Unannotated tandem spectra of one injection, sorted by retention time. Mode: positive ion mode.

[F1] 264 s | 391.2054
69.0681 / 2%
83.0827 / 4%
97.0991 / 4%
111.0789 / 4%
125.0941 / 8%
139.0728 / 3%
157.0824 / 6%
171.0987 / 2%
175.0919 / 4%
189.1086 / 5%
197.0095 / 2%
203.1229 / 3%
213.1091 / 3%
215.0169 / 2%
217.1405 / 6%
227.1222 / 5%
231.1208 / 4%
245.1355 / 6%
373.2129 / 6%
389.1854 / 8%
389.2308 / 3%
391.2021 / 100%

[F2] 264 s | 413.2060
105.0304 / 4%
119.0833 / 3%
124.1092 / 3%
125.0933 / 3%
133.0990 / 4%
149.0931 / 6%
180.0968 / 4%
215.0177 / 4%
259.0773 / 3%
263.0778 / 3%
273.0921 / 3%
287.1705 / 4%
310.2302 / 3%
367.1687 / 3%
385.1818 / 3%
393.2701 / 5%
410.2178 / 3%
410.2835 / 24%
411.1540 / 3%
411.1898 / 21%
411.2833 / 14%
413.2064 / 100%

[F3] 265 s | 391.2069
83.0831 / 5%
97.0993 / 4%
107.0833 / 3%
111.0777 / 4%
125.0931 / 10%
139.0733 / 3%
157.0826 / 7%
171.0963 / 2%
175.0930 / 5%
189.1083 / 7%
203.1251 / 3%
213.1084 / 4%
215.0199 / 3%
217.1371 / 7%
227.1256 / 5%
231.1174 / 6%
245.1330 / 6%
355.2043 / 3%
373.2099 / 8%
389.1870 / 11%
389.2377 / 4%
391.2019 / 100%

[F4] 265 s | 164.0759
77.0367 / 18%
84.9585 / 4%
95.0473 / 41%
105.0332 / 100%
106.0394 / 6%
141.0208 / 2%

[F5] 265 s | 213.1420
77.0375 / 5%
79.0539 / 4%
84.9581 / 10%
93.0693 / 3%
95.0467 / 12%
105.0322 / 100%
105.0671 / 5%
106.0344 / 8%
107.0820 / 3%
133.0985 / 4%
149.0102 / 5%
149.0566 / 47%
153.0171 / 4%
157.0128 / 5%
171.0303 / 6%
175.0261 / 4%
185.0440 / 4%
189.0412 / 3%
193.0361 / 4%
195.0326 / 4%
197.0093 / 5%
203.0560 / 6%

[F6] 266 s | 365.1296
105.0311 / 15%
123.0770 / 10%
135.0790 / 12%
147.0781 / 11%
149.0559 / 11%
154.1200 / 20%
160.9873 / 11%
165.0543 / 14%
172.1288 / 9%
178.9991 / 22%
197.0086 / 62%
203.1405 / 12%
215.0200 / 100%
307.1798 / 12%
345.2566 / 10%
349.1610 / 10%
349.1924 / 17%
362.2596 / 11%
363.1721 / 39%
363.2056 / 41%
363.2635 / 11%
365.1301 / 59%

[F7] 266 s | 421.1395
105.0325 / 1%
149.0921 / 1%
155.1048 / 1%
163.0713 / 1%
165.0907 / 1%
197.0065 / 1%
215.0198 / 1%
229.0679 / 1%
229.1380 / 1%
261.1048 / 3%
269.1718 / 1%
281.2153 / 1%
299.1039 / 1%
305.0920 / 1%
333.0909 / 1%
335.1786 / 1%
401.2227 / 1%
402.2633 / 1%
418.2181 / 1%
418.2906 / 1%
419.2333 / 17%
421.1392 / 100%

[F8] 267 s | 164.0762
77.0370 / 20%
78.0408 / 2%
84.9568 / 3%
95.0467 / 28%
105.0320 / 100%
106.0344 / 8%

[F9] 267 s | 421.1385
105.0300 / 1%
107.0823 / 1%
109.0985 / 1%
125.0947 / 1%
149.1291 / 1%
173.1155 / 1%
229.0664 / 1%
229.1412 / 1%
233.0744 / 1%
261.1026 / 2%
269.1679 / 1%
281.2168 / 1%
305.0879 / 1%
333.0889 / 1%
335.1787 / 2%
391.2538 / 1%
401.2231 / 1%
402.2286 / 1%
403.1973 / 1%
418.2289 / 1%
419.2334 / 14%
421.1389 / 100%

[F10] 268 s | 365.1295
135.0390 / 14%
149.0575 / 19%
154.1198 / 25%
163.0712 / 11%
172.1309 / 13%
178.9956 / 26%
194.0777 / 15%
197.0073 / 42%
215.0174 / 67%
243.1021 / 14%
261.1050 / 14%
287.1116 / 16%
295.0761 / 11%
307.1801 / 22%
313.0927 / 13%
323.0735 / 13%
346.2328 / 11%
349.2791 / 14%
363.1707 / 58%
363.2054 / 49%
363.2570 / 28%
365.1296 / 100%

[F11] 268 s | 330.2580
81.0678 / 5%
83.0842 / 4%
93.0687 / 3%
95.0472 / 2%
95.0837 / 4%
97.0990 / 4%
105.0299 / 11%
123.1132 / 6%
125.0557 / 3%
140.1392 / 4%
149.0571 / 39%
150.0599 / 3%
154.1210 / 3%
156.1709 / 7%
158.1513 / 100%
159.1530 / 6%
170.1146 / 3%
197.0077 / 3%
209.1136 / 5%
215.0207 / 4%
295.2212 / 3%
328.2203 / 3%

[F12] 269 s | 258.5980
77.0365 / 4%
95.0473 / 6%
105.0313 / 94%
106.0339 / 8%
112.9883 / 4%
133.0145 / 6%
151.0242 / 4%
160.9881 / 21%
163.0724 / 29%
164.0758 / 4%
178.9980 / 45%
180.0010 / 3%
191.0548 / 4%
193.0126 / 5%
197.0083 / 83%
198.0119 / 6%
209.0648 / 4%
211.0238 / 8%
215.0185 / 100%
216.0213 / 8%
229.0345 / 6%
233.0282 / 5%

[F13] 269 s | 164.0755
77.0369 / 20%
95.0466 / 25%
96.0487 / 2%
105.0325 / 100%
106.0359 / 9%

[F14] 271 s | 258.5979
77.0367 / 5%
95.0471 / 7%
105.0313 / 87%
106.0346 / 9%
130.9987 / 4%
133.0141 / 4%
151.0237 / 4%
160.9879 / 21%
163.0722 / 25%
164.0747 / 3%
178.9982 / 46%
180.0021 / 4%
191.0554 / 4%
193.0139 / 5%
197.0083 / 74%
198.0117 / 7%
209.0648 / 3%
211.0237 / 8%
215.0183 / 100%
216.0217 / 9%
229.0344 / 5%
233.0284 / 5%

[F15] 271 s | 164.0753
77.0365 / 21%
95.0470 / 27%
96.0496 / 2%
105.0324 / 100%
106.0358 / 10%

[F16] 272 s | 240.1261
77.0367 / 4%
95.0468 / 5%
105.0313 / 100%
106.0346 / 10%
163.0723 / 23%
164.0752 / 3%

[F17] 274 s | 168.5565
56.9656 / 4%
77.0354 / 18%
78.0392 / 4%
84.9576 / 10%
95.0470 / 23%
105.0330 / 100%
106.0359 / 6%
110.9745 / 3%
112.9894 / 26%
115.0031 / 13%
116.9979 / 5%
130.9992 / 25%
133.0135 / 14%
149.0095 / 16%
151.0239 / 11%
160.9867 / 4%
167.0200 / 5%

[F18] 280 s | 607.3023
180.0992 / 4%
247.0813 / 5%
261.1048 / 8%
262.1082 / 3%
267.1516 / 3%
269.1003 / 6%
287.1113 / 11%
337.1011 / 4%
351.1770 / 10%
353.2224 / 4%
365.1289 / 9%
366.1318 / 12%
367.1318 / 4%
367.2001 / 4%
369.1877 / 52%
370.1900 / 9%
387.1974 / 100%
388.2004 / 21%
389.2020 / 3%
605.3098 / 5%
605.3615 / 5%
607.3060 / 8%

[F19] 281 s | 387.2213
81.0691 / 17%
97.0988 / 31%
107.0827 / 18%
111.0775 / 15%
125.0938 / 42%
135.0769 / 16%
153.0910 / 23%
171.1013 / 15%
189.1081 / 16%
227.0552 / 45%
229.0709 / 21%
245.0656 / 100%
247.0815 / 32%
263.0754 / 99%
287.1103 / 15%
301.0915 / 31%
319.1038 / 16%
351.1806 / 24%
369.1876 / 35%
370.1921 / 16%
385.2020 / 15%
385.2437 / 26%

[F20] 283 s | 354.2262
105.0323 / 6%
123.0777 / 6%
151.1186 / 11%
152.1263 / 11%
170.1130 / 7%
178.9986 / 7%
197.0131 / 10%
215.0125 / 7%
245.0679 / 9%
247.0808 / 9%
264.1935 / 7%
267.0488 / 8%
283.1189 / 9%
285.0603 / 7%
289.2217 / 68%
290.2248 / 15%
307.2324 / 100%
308.2346 / 28%
335.2605 / 6%
351.2065 / 7%
352.2111 / 17%
354.2264 / 24%

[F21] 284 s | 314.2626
69.0692 / 4%
79.0520 / 3%
81.0675 / 3%
83.0836 / 2%
93.0667 / 2%
95.0462 / 2%
95.0831 / 3%
105.0308 / 41%
106.0336 / 3%
109.0986 / 3%
111.0786 / 2%
128.1148 / 3%
128.1409 / 90%
129.1438 / 8%
145.0984 / 2%
149.0567 / 100%
150.0594 / 14%
168.1319 / 3%
197.0074 / 2%
215.0205 / 6%
229.0733 / 3%
247.0798 / 3%

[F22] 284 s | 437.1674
133.0985 / 2%
175.1083 / 8%
235.1280 / 13%
236.1331 / 2%
317.1289 / 3%
377.1494 / 9%
378.1522 / 2%
417.2507 / 2%
435.1534 / 100%
435.2624 / 22%
437.1638 / 7%

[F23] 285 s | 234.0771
105.0313 / 10%
107.0713 / 7%
145.0117 / 6%
149.0133 / 6%
153.0190 / 13%
155.0371 / 6%
159.0299 / 6%
160.1089 / 20%
171.0290 / 16%
175.1301 / 29%
176.1393 / 20%
179.0003 / 6%
188.1391 / 8%
189.0382 / 13%
197.0092 / 13%
199.0596 / 9%
203.0548 / 7%
207.0468 / 9%
209.0446 / 11%
215.0172 / 12%
227.0548 / 20%
232.2015 / 100%

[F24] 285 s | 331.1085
79.0536 / 6%
91.0526 / 6%
93.0659 / 6%
105.0310 / 29%
107.0841 / 6%
109.0990 / 6%
119.0828 / 7%
123.0797 / 7%
125.0938 / 6%
135.1149 / 7%
149.0567 / 100%
150.0601 / 11%
165.1343 / 12%
177.0852 / 11%
178.0815 / 7%
197.0081 / 8%
212.1571 / 10%
215.0173 / 8%
245.0683 / 11%
261.0963 / 8%
269.1014 / 6%
331.1093 / 97%

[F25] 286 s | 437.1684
125.0930 / 2%
175.1086 / 6%
228.1255 / 2%
235.1281 / 11%
317.1298 / 3%
377.1496 / 9%
435.1530 / 100%
435.2296 / 7%
435.2620 / 13%
437.1646 / 6%

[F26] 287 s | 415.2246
81.0683 / 11%
83.0834 / 14%
97.0989 / 52%
105.0310 / 14%
107.0834 / 26%
125.0930 / 100%
126.0969 / 13%
128.1401 / 9%
135.0776 / 17%
149.0563 / 18%
153.0874 / 11%
171.0980 / 32%
189.1092 / 44%
190.1108 / 9%
227.1221 / 29%
230.1169 / 9%
245.0665 / 13%
259.0877 / 8%
261.1047 / 30%
263.0797 / 9%
413.2069 / 8%
415.2298 / 33%

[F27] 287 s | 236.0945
95.0475 / 12%
97.0991 / 10%
105.0308 / 95%
130.9982 / 12%
149.0078 / 16%
153.0184 / 25%
163.0723 / 17%
165.0210 / 11%
171.0289 / 55%
175.0245 / 12%
183.0285 / 19%
189.0394 / 72%
193.0360 / 12%
197.0096 / 12%
199.0605 / 15%
201.0399 / 24%
207.0505 / 19%
209.0456 / 34%
215.0189 / 24%
215.0550 / 11%
227.0547 / 100%
231.0489 / 13%

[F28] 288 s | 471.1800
125.0943 / 4%
180.0967 / 6%
227.0547 / 27%
227.1230 / 8%
233.0739 / 22%
245.0649 / 85%
245.1352 / 12%
246.0692 / 9%
259.0820 / 12%
261.1040 / 82%
262.1067 / 11%
263.0752 / 100%
264.0800 / 9%
281.0831 / 5%
283.0793 / 12%
291.1060 / 4%
301.0901 / 81%
302.0913 / 17%
319.1000 / 29%
468.2509 / 5%
469.2696 / 6%
471.1802 / 81%

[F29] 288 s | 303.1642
105.0312 / 5%
123.0412 / 5%
124.0741 / 5%
138.0879 / 4%
148.0742 / 7%
166.0837 / 8%
180.0989 / 8%
214.1077 / 4%
215.1142 / 15%
215.1480 / 7%
216.1191 / 4%
227.1169 / 5%
228.1216 / 9%
229.1259 / 6%
230.1367 / 14%
231.1454 / 4%
243.1450 / 100%
244.1478 / 13%
245.0647 / 7%
247.0799 / 4%
288.1432 / 5%
303.1647 / 21%

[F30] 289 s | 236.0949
105.0310 / 93%
130.9977 / 13%
149.0089 / 17%
153.0190 / 24%
163.0720 / 16%
165.0169 / 10%
171.0290 / 50%
175.0236 / 10%
183.0280 / 12%
189.0398 / 71%
191.0363 / 10%
193.0341 / 11%
197.0078 / 17%
199.0605 / 12%
201.0393 / 19%
207.0497 / 20%
209.0445 / 38%
215.0170 / 23%
219.0503 / 9%
227.0547 / 100%
228.0573 / 11%
231.0486 / 13%

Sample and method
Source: Homo sapiens
Instrument: impact
Material: Urine
Method: C18 RP-UHPLC, positive mode, Bruker Maxis Impact
Study: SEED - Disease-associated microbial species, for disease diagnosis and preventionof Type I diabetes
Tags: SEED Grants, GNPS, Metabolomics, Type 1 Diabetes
